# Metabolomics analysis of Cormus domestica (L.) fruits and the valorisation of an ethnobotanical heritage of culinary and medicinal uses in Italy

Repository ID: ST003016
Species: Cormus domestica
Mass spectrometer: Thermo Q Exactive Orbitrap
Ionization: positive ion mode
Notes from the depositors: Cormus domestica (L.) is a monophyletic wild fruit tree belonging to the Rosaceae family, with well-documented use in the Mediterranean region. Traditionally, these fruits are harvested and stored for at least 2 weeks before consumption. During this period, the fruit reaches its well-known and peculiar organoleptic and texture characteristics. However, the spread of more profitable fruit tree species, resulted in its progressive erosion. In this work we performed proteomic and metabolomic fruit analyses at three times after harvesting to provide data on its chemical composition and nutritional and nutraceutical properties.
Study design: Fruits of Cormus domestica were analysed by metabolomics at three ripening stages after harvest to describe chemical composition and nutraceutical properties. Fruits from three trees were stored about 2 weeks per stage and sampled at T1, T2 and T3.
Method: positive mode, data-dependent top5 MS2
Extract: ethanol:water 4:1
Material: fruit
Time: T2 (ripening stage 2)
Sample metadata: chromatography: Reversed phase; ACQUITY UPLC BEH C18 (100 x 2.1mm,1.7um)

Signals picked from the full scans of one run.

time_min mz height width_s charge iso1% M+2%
9.90 590.3895 1.7e6 5 1 38 -
9.90 546.3634 1.6e6 5 1 28 -
9.90 502.3370 1.3e6 5 - - -
9.90 323.1980 8.9e5 3 - - -
9.91 639.3709 5.3e6 4 1 34 -
9.91 683.3971 4.6e6 4 1 38 -
9.91 121.0646 2.6e6 5 - - -
9.91 634.4158 1.8e6 5 1 40 -
9.91 678.4419 1.7e6 4 1 35 -
9.91 339.2527 1.2e6 3 - - -
9.91 165.0910 9.1e5 4 - - -
9.91 203.0432 8.1e5 23 - - -
9.92 471.3464 5.4e6 4 1 27 -
9.92 371.3265 4.1e6 3 - - -
9.92 727.4233 3.6e6 4 - - -
9.92 419.2320 3.4e6 2 2 40 -
9.92 397.2194 2.8e6 3 - - -
9.92 351.2504 2.4e6 5 - - -
9.92 771.4495 2.4e6 3 1 40 -
9.92 441.2456 2.3e6 3 - - -
9.92 335.2555 2.1e6 4 - - -
9.92 291.1930 1.9e6 4 - - -
9.92 722.4680 1.3e6 4 - - -
9.92 815.4759 1.1e6 3 - - -
9.92 766.4939 1.1e6 3 - - -
9.92 435.3078 7.3e5 5 - - -
9.93 344.3158 4.3e6 3 - - -
9.93 353.2659 4.0e6 3 - - -
9.93 313.2736 1.1e6 3 - - -
9.95 553.3135 6.6e6 3 1 31 -
9.95 255.1427 4.4e6 3 - - -
9.95 322.2715 1.5e6 4 - - -
9.95 93.0545 1.2e6 183 - - -
9.95 283.2823 8.3e5 15 - - -
9.96 511.3389 1.8e6 4 - - -
9.97 641.3655 6.1e6 3 1 33 -
9.97 685.3923 5.4e6 4 1 34 -
9.97 74.3787 4.2e6 3 - - -
9.97 74.3775 3.3e6 3 - - -
9.97 73.8282 3.0e6 2 - - -
9.97 650.4467 2.3e6 3 - - -
9.97 606.4198 2.3e6 3 - - -
9.97 91.4605 2.2e6 4 - - -
9.97 377.1908 8.7e5 4 - - -
9.98 365.2082 6.5e6 3 2 50 -
9.98 360.3621 6.1e6 4 1 30 -
9.98 387.2213 4.8e6 3 2 42 -
9.98 729.4182 3.6e6 3 1 43 -
9.98 409.2343 3.2e6 4 - - -
9.98 423.2652 3.1e6 3 - - -
9.98 823.5407 3.0e6 2 - - -
9.98 79.2706 2.9e6 3 - - -
9.98 773.4440 2.7e6 3 - - -
9.98 79.2692 2.5e6 3 - - -
9.98 464.8132 2.3e6 3 - - -
9.98 78.7200 1.6e6 3 - - -
9.98 737.4061 1.5e6 3 - - -
9.98 439.3180 1.5e6 5 - - -
9.98 781.4324 1.4e6 3 - - -
9.98 421.2158 9.5e5 2 - - -
10.00 497.8176 5.9e6 3 2 51 -
10.00 889.5489 5.6e6 3 1 49 -
10.00 445.2781 4.4e6 3 2 53 -
10.00 429.3006 4.2e6 3 2 43 -
10.00 451.3138 3.8e6 3 2 38 -
10.00 884.5934 3.8e6 3 - - -
10.00 79.0752 3.0e6 12 - - -
10.00 407.2875 2.9e6 3 2 40 -
10.00 522.3085 2.8e6 4 - - -
10.00 293.2087 2.7e6 3 - - -
10.00 519.8307 2.6e6 4 - - -
10.00 473.3264 2.4e6 4 - - -
10.00 455.3516 1.9e6 4 - - -
10.00 489.3041 1.7e6 3 - - -
10.00 424.2238 1.6e6 3 - - -
10.00 446.2366 1.5e6 3 - - -
10.00 465.2411 1.1e6 3 - - -
10.00 402.2107 9.3e5 3 - - -
10.00 591.2711 6.7e5 4 - - -
10.01 320.2558 3.4e6 3 - - -
10.01 298.2740 1.0e6 5 - - -
10.01 437.3411 9.9e5 4 - - -
10.01 280.2634 8.8e5 4 - - -
10.02 249.1824 1.6e6 2 - - -
10.02 467.3493 1.4e6 7 1 36 -
10.02 373.1619 1.3e6 4 - - -
10.02 481.3648 1.2e6 2 1 37 -
10.02 279.1930 1.1e6 3 - - -
10.03 319.2242 4.1e6 4 1 21 -
10.03 297.2412 2.4e6 9 - - -
10.03 463.3389 1.1e6 6 - - -
10.03 241.0679 9.6e5 59 - - -
10.03 281.2473 7.8e5 6 - - -
10.05 283.2242 2.1e6 5 - - -
10.05 250.2138 1.3e6 3 - - -
10.05 162.9916 1.1e6 16 - - -
10.06 405.2972 6.6e5 14 - - -
10.08 391.3178 4.5e6 4 1 23 -
10.08 274.2140 1.6e6 11 1 19 -
10.08 499.3753 1.2e6 4 - - -
10.08 252.2319 1.0e6 6 - - -
10.09 145.0494 5.5e6 10 - - -
10.09 353.2659 3.8e6 3 1 20 -
10.09 493.3283 2.4e6 3 1 29 -
10.09 307.2241 2.2e6 5 - - -
10.09 262.2139 1.7e6 3 - - -
10.09 337.2346 1.5e6 6 - - -
10.09 240.2318 1.4e6 3 - - -
10.09 465.3333 9.8e5 4 - - -
10.09 104.1068 9.8e5 3 - - -
10.09 445.3285 7.5e5 5 - - -
10.10 269.2087 9.4e5 4 - - -
10.10 311.2190 7.5e5 4 - - -
10.10 203.0429 7.2e5 17 - - -
10.12 311.2942 2.8e6 3 - - -
10.12 419.3128 2.4e6 4 1 29 -
10.12 425.3774 1.6e6 3 - - -
10.12 511.3181 9.5e5 2 - - -
10.13 321.2398 5.6e6 6 1 20 -
10.13 313.2735 2.0e6 4 - - -
10.13 293.2086 2.0e6 3 - - -
10.13 299.2580 1.6e6 3 - - -
10.13 141.9584 1.6e6 6 - - -
10.14 675.4704 4.0e6 3 - - -
10.14 149.0230 1.8e6 7 - - -
10.14 465.3546 1.1e6 8 - - -
10.14 479.3492 9.8e5 7 - - -
10.14 349.2347 8.6e5 14 - - -
10.16 312.3623 4.1e6 3 - - -
10.16 391.2452 1.6e6 2 - - -
10.16 389.3022 1.3e6 7 - - -
10.16 401.3022 7.1e5 6 - - -
10.16 203.0434 6.6e5 18 - - -
10.17 331.2242 5.3e6 5 1 17 -
10.17 305.2108 2.4e6 3 - - -
10.17 409.3460 2.0e6 4 1 36 -
10.17 309.2413 1.8e6 6 1 19 -
10.17 140.0680 1.7e6 19 - - -
10.17 335.2918 1.2e6 4 - - -
10.17 355.1523 1.1e6 4 - - -
10.17 589.3407 1.1e6 8 1 38 -
10.17 517.3259 7.4e5 2 - - -
10.18 437.3410 4.1e6 3 1 32 -
10.18 327.2505 9.1e5 3 - - -
10.18 379.2453 8.9e5 6 - - -
10.20 323.2555 5.9e6 4 1 18 -
10.20 333.2398 3.8e6 5 - - -
10.20 283.2631 2.7e6 4 1 15 -
10.20 478.3371 2.4e6 2 - - -
10.20 467.3492 1.4e6 5 1 27 -
10.20 235.2054 7.9e5 5 - - -
10.20 209.1143 7.3e5 61 - - -
10.21 293.2471 1.1e6 5 - - -
10.21 375.2504 6.7e5 4 - - -
10.22 307.2606 1.5e6 5 - - -
10.22 395.3130 1.4e6 5 - - -
10.24 407.3129 2.8e6 6 1 29 -
10.25 316.2035 2.6e6 6 1 24 -
10.25 104.1068 2.4e6 3 - - -
10.25 261.2211 2.0e6 5 - - -
10.25 337.2346 1.9e6 4 - - -
10.25 262.2140 1.4e6 4 - - -
10.25 362.1999 1.2e6 6 - - -
10.25 323.3055 9.3e5 5 - - -
10.26 363.2866 5.8e6 4 - - -
10.26 659.4752 4.2e6 3 - - -
10.26 297.2399 3.2e6 6 1 18 -
10.26 341.3048 1.2e6 2 - - -
10.26 355.3203 9.6e5 4 - - -
10.26 323.2943 9.3e5 2 - - -
10.28 455.3515 7.4e6 4 1 35 -
10.28 514.4251 2.5e6 3 - - -
10.28 293.2086 2.5e6 3 - - -
10.28 493.3079 1.8e6 3 - - -
10.28 754.5738 1.4e6 3 - - -
10.28 438.3443 1.2e6 4 - - -
10.28 371.1624 1.2e6 13 - - -
10.28 500.4094 1.2e6 3 - - -
10.28 203.1792 1.1e6 4 - - -
10.28 343.2840 1.0e6 6 - - -
10.28 189.1635 1.0e6 6 - - -
10.28 288.2298 7.5e5 5 - - -
10.29 403.3179 4.9e6 4 1 27 -
10.29 207.1741 2.9e6 3 - - -
10.29 247.1691 2.9e6 3 - - -
10.29 381.3361 1.0e6 3 - - -
10.29 151.0963 7.5e5 5 - - -
10.29 505.3859 6.4e5 5 - - -
10.30 467.3491 2.3e6 4 1 29 -
10.30 424.3629 2.0e6 5 1 28 -
10.30 380.3366 1.9e6 4 - - -
10.30 257.1896 1.3e6 4 - - -
10.30 363.3101 8.2e5 5 - - -
10.30 195.1225 7.3e5 6 - - -
10.32 473.3445 6.5e6 6 1 27 -
10.32 483.3805 2.8e6 5 - - -
10.32 512.4153 2.8e6 5 1 27 -
10.32 468.3891 2.6e6 5 1 27 -
10.32 556.4414 1.7e6 5 1 33 -
10.32 323.2187 1.4e6 6 - - -
10.32 600.4677 1.1e6 6 - - -
10.32 427.3569 9.1e5 5 - - -
10.32 399.1785 8.0e5 3 - - -
10.32 481.3648 7.1e5 3 - - -
10.33 145.0493 5.0e6 5 - - -
10.33 292.2034 4.9e6 3 - - -
10.33 237.2211 4.5e6 3 - - -
10.33 344.2169 4.4e6 2 - - -
10.33 517.3705 4.1e6 5 1 29 -
10.33 299.3054 3.8e6 2 - - -
10.33 561.3964 2.5e6 6 1 35 -
10.33 605.4228 2.0e6 6 1 25 -
10.33 649.4488 1.3e6 6 1 31 -
10.33 535.3390 9.7e5 6 - - -
10.33 644.4937 9.0e5 4 - - -
10.33 693.4750 8.0e5 5 - - -
10.34 349.3073 7.8e5 4 - - -
10.34 380.2452 7.1e5 6 - - -
10.36 329.2448 1.5e6 4 - - -
10.37 313.1771 2.5e6 3 - - -
10.37 325.2347 2.1e6 3 - - -
10.37 277.2136 1.8e6 3 - - -
10.37 326.2001 9.3e5 2 - - -
10.37 179.0703 8.6e5 4 - - -
10.37 161.0595 7.1e5 3 - - -
10.37 375.2501 7.0e5 6 - - -
10.37 291.1952 6.9e5 4 - - -
10.38 367.2816 7.1e6 7 1 21 -
10.38 425.2871 5.6e6 3 - - -
10.38 253.2135 4.1e6 2 - - -
10.40 493.3285 2.4e6 6 1 37 -
10.40 374.3025 1.9e6 2 - - -
10.40 376.3182 1.1e6 3 - - -
10.40 433.3285 6.7e5 6 - - -
10.40 443.2045 6.6e5 3 - - -
10.41 125.9861 4.2e6 87 - - -
10.41 275.2579 2.5e6 2 - - -
10.41 629.4020 2.1e6 3 1 41 -
10.41 295.2629 1.7e6 7 - - -
10.41 377.3022 1.6e6 3 - - -
10.41 465.2819 1.3e6 5 1 30 -
10.42 429.3182 6.0e6 4 1 22 -
10.44 473.3444 3.7e6 4 - - -
10.45 145.0493 4.7e6 8 - - -
10.45 357.2033 3.8e6 3 - - -
10.45 361.2345 2.0e6 5 - - -
10.45 149.0231 1.6e6 29 - - -
10.45 267.2292 1.2e6 14 - - -
10.45 553.2557 1.1e6 3 - - -
10.45 335.2208 9.7e5 4 - - -
10.46 315.2526 3.3e6 6 1 16 -
10.46 295.2246 7.0e5 5 - - -
10.46 192.0864 6.6e5 39 - - -
10.48 581.5013 6.7e6 2 1 37 -
10.48 388.1822 5.3e6 2 - - -
10.48 245.2260 5.1e6 2 - - -
10.48 348.2381 3.3e6 2 - - -
10.48 311.3055 2.8e6 2 - - -
10.48 390.1790 2.6e6 2 - - -
10.48 339.3369 2.2e6 2 - - -
10.48 75.5602 1.8e6 2 - - -
10.48 380.1873 1.7e6 2 - - -
10.48 198.1850 1.6e6 2 - - -
10.48 432.2032 1.5e6 2 - - -
10.48 142.1225 1.4e6 2 - - -
10.48 156.1381 1.3e6 2 - - -
10.48 184.1695 1.3e6 2 - - -
10.48 431.3490 8.8e5 14 - - -
10.49 535.3601 9.5e5 3 - - -
10.49 491.3340 8.2e5 3 - - -
10.50 482.4047 4.3e6 6 1 29 -
10.50 438.3786 4.3e6 5 1 25 -
10.50 394.3524 4.2e6 5 - - -
10.50 377.3258 2.3e6 5 1 21 -
10.50 614.4834 2.1e6 5 - - -
10.50 277.2136 2.0e6 5 - - -
10.50 350.3261 2.0e6 4 - - -
10.50 151.0963 1.4e6 4 - - -
10.50 421.3286 1.3e6 3 - - -
10.50 195.1225 1.1e6 7 - - -
10.50 387.2530 9.8e5 7 - - -
10.50 702.5356 9.2e5 4 - - -
10.50 431.2790 6.8e5 5 - - -
10.52 531.3861 6.6e6 6 1 29 -
10.52 575.4122 4.8e6 6 1 34 -
10.52 526.4309 4.4e6 6 1 31 -
10.52 145.0493 4.3e6 3 - - -
10.52 619.4385 3.0e6 6 1 36 -
10.52 433.3649 2.8e6 3 1 32 -
10.52 570.4571 2.8e6 6 1 28 -
10.52 663.4645 1.9e6 6 1 40 -
10.52 326.2454 1.3e6 9 - - -
10.52 707.4907 1.1e6 5 1 54 -
10.52 421.3517 1.0e6 5 - - -
10.52 369.2606 8.6e5 4 - - -
10.52 422.3838 7.8e5 4 - - -
10.53 377.2659 2.8e6 3 - - -
10.53 203.0426 7.6e5 14 - - -
10.54 297.2786 2.2e6 3 - - -
10.54 461.3598 1.4e6 9 - - -
10.54 409.2665 8.3e5 6 - - -
10.54 365.2397 6.5e5 5 - - -
10.56 152.9469 1.9e6 69 - - -
10.57 141.9583 1.2e6 3 - - -
10.57 203.0434 7.9e5 21 - - -
10.58 353.3411 1.4e6 3 - - -
10.58 162.9916 1.0e6 24 - - -
10.60 377.2658 7.0e6 3 1 21 -
10.60 351.2502 2.5e6 3 - - -
10.60 537.3551 2.0e6 4 1 28 -
10.60 377.3386 9.1e5 3 - - -
10.60 383.2767 7.1e5 6 - - -
10.61 145.0494 4.3e6 8 - - -
10.61 368.4247 1.2e6 4 - - -
10.62 306.2789 2.7e6 4 1 20 -
10.62 339.2503 1.2e6 6 - - -
10.62 769.5063 8.7e5 4 - - -
10.64 479.3491 3.9e6 4 1 36 -
10.64 593.4019 3.9e6 3 1 35 -
10.64 549.3757 3.9e6 5 1 35 -
10.64 505.3495 3.7e6 5 1 34 -
10.64 637.4279 3.3e6 4 1 34 -
10.64 461.3233 3.1e6 4 1 31 -
10.64 191.1792 2.5e6 3 - - -
10.64 681.4544 2.1e6 4 1 45 -
10.64 282.2214 1.8e6 4 1 29 -
10.64 417.2971 1.6e6 5 - - -
10.64 725.4803 1.4e6 3 1 42 -
10.64 501.3309 1.3e6 2 - - -
10.64 457.3671 1.3e6 3 - - -
10.64 141.9583 1.2e6 4 - - -
10.64 632.4728 1.0e6 4 - - -
10.64 676.4996 7.6e5 4 - - -
10.64 720.5254 7.4e5 3 - - -
10.65 340.2157 7.2e6 5 - - -
10.65 294.2192 3.6e6 5 - - -
10.65 588.4467 1.3e6 4 - - -
10.65 544.4203 1.1e6 3 - - -
10.65 500.3942 8.8e5 4 - - -
10.65 339.1572 7.6e5 5 - - -
10.65 349.2711 6.9e5 7 - - -
10.66 405.3336 3.7e6 3 1 30 -
10.66 379.2835 1.8e6 3 - - -
10.66 316.2609 1.0e6 3 - - -
10.66 313.2733 9.2e5 5 - - -
10.66 295.2630 9.1e5 6 - - -
10.66 537.3760 6.6e5 3 - - -
10.68 445.3647 2.3e6 3 - - -
10.68 177.1636 1.1e6 5 - - -
10.69 325.2711 5.2e6 5 1 19 -
10.69 545.4013 3.9e6 6 - - -
10.69 633.4541 1.7e6 6 - - -
10.69 151.0963 8.7e5 5 - - -
10.69 411.3616 6.5e5 4 - - -
10.69 628.4984 6.4e5 6 - - -
10.70 268.2634 6.0e6 2 - - -
10.70 501.3756 5.8e6 6 1 29 -
10.70 589.4277 2.5e6 6 1 39 -
10.70 496.4203 1.7e6 6 1 30 -
10.70 540.4462 1.6e6 6 1 34 -
10.70 408.3681 1.6e6 6 - - -
10.70 452.3939 1.4e6 6 1 45 -
10.70 584.4725 1.2e6 6 - - -
10.70 364.3422 9.0e5 6 - - -
10.72 313.3203 5.2e6 3 - - -
10.72 149.0230 1.9e6 8 - - -
10.72 721.5065 1.2e6 5 - - -
10.72 156.1381 9.2e5 3 - - -
10.72 391.3412 7.7e5 4 - - -
10.72 379.2452 7.2e5 11 - - -
10.72 416.2740 6.8e5 5 - - -
10.73 519.3439 6.6e6 2 - - -
10.73 247.2419 5.1e6 3 - - -
10.73 361.2347 5.1e6 3 - - -
10.73 76.0640 4.3e6 3 - - -
10.73 394.1929 4.1e6 3 - - -
10.73 341.3528 4.1e6 3 1 21 -
10.73 440.2355 4.0e6 3 - - -
10.73 484.3243 3.9e6 3 1 24 -
10.73 382.2032 3.9e6 3 - - -
10.73 350.2532 3.8e6 3 - - -
10.73 434.2186 3.7e6 3 - - -
10.73 382.2792 3.7e6 3 - - -
10.73 70.5685 3.5e6 3 - - -
10.73 384.2046 2.6e6 3 - - -
10.73 356.2794 2.5e6 4 - - -
10.73 502.2066 2.0e6 3 - - -
10.73 383.2041 1.8e6 10 - - -
10.73 381.2073 1.6e6 3 - - -
10.73 437.3413 1.5e6 4 - - -
10.73 677.4796 1.2e6 8 1 56 -
10.73 458.1851 1.2e6 3 - - -
10.73 546.4048 1.1e6 6 - - -
10.73 634.4574 9.0e5 5 - - -
10.73 475.3752 8.0e5 2 - - -
10.74 449.3593 2.7e6 3 1 37 -
10.74 347.2556 1.7e6 6 - - -
10.76 447.3440 3.0e6 5 - - -
10.80 249.1847 5.4e6 4 1 19 -
10.80 361.2346 5.0e6 3 1 25 -
